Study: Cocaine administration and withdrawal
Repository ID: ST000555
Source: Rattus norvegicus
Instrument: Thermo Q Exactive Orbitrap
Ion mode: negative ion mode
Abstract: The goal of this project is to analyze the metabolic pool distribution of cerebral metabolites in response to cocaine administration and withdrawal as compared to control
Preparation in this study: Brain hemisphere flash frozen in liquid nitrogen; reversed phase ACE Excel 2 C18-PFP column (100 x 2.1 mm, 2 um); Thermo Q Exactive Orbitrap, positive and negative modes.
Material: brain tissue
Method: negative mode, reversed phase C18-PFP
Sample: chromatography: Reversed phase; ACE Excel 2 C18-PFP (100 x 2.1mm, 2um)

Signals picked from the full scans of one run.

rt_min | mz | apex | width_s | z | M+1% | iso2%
6.08 | 607.0 | 9.6e3 | 6 | - | - | -
6.08 | 914.8 | 8.9e3 | 7 | - | - | -
6.08 | 887.6 | 6.8e3 | 4 | - | - | -
6.08 | 393.8 | 6.5e3 | 2 | - | - | -
6.08 | 506.4 | 6.3e3 | 3 | - | - | -
6.08 | 579.5 | 5.6e3 | 5 | - | - | -
6.08 | 154.9 | 5.4e3 | 3 | - | - | -
6.09 | 821.4 | 2.1e4 | 7 | - | - | -
6.09 | 343.3 | 2.0e4 | 2 | - | - | -
6.09 | 898.2 | 1.7e4 | 7 | - | - | -
6.09 | 298.4 | 1.4e4 | 2 | - | - | -
6.09 | 783.7 | 1.1e4 | 10 | - | - | -
6.09 | 712.5 | 1.0e4 | 9 | - | - | -
6.09 | 804.8 | 8.6e3 | 7 | - | - | -
6.09 | 672.7 | 7.2e3 | 7 | - | - | -
6.09 | 416.2 | 6.9e3 | 4 | - | - | -
6.09 | 169.0 | 6.8e3 | 8 | - | - | -
6.09 | 826.3 | 6.3e3 | 4 | - | - | -
6.09 | 527.5 | 6.2e3 | 4 | - | - | -
6.09 | 738.5 | 6.1e3 | 7 | - | - | -
6.09 | 329.3 | 3.6e4 | 3 | - | - | -
6.09 | 823.7 | 2.8e4 | 4 | - | - | -
6.09 | 792.9 | 2.3e4 | 6 | - | - | -
6.09 | 699.6 | 2.0e4 | 9 | - | - | -
6.09 | 863.1 | 1.9e4 | 5 | - | - | -
6.09 | 889.7 | 1.6e4 | 12 | - | - | -
6.09 | 909.3 | 1.3e4 | 7 | - | - | -
6.09 | 798.3 | 1.1e4 | 6 | - | - | -
6.09 | 991.3 | 1.0e4 | 3 | - | - | -
6.09 | 958.6 | 9.6e3 | 2 | - | - | -
6.09 | 836.7 | 9.1e3 | 16 | - | - | -
6.09 | 988.3 | 7.7e3 | 6 | - | - | -
6.09 | 578.4 | 6.1e3 | 4 | - | - | -
6.09 | 643.2 | 6.1e3 | 6 | - | - | -
6.09 | 770.9 | 5.8e3 | 11 | - | - | -
6.09 | 757.4 | 5.5e3 | 4 | - | - | -
6.10 | 819.6 | 1.2e4 | 4 | - | - | -
6.10 | 377.2 | 8.5e3 | 2 | - | - | -
6.10 | 912.0 | 8.3e3 | 5 | 1 | 47 | -
6.10 | 219.3 | 7.9e3 | 2 | - | - | -
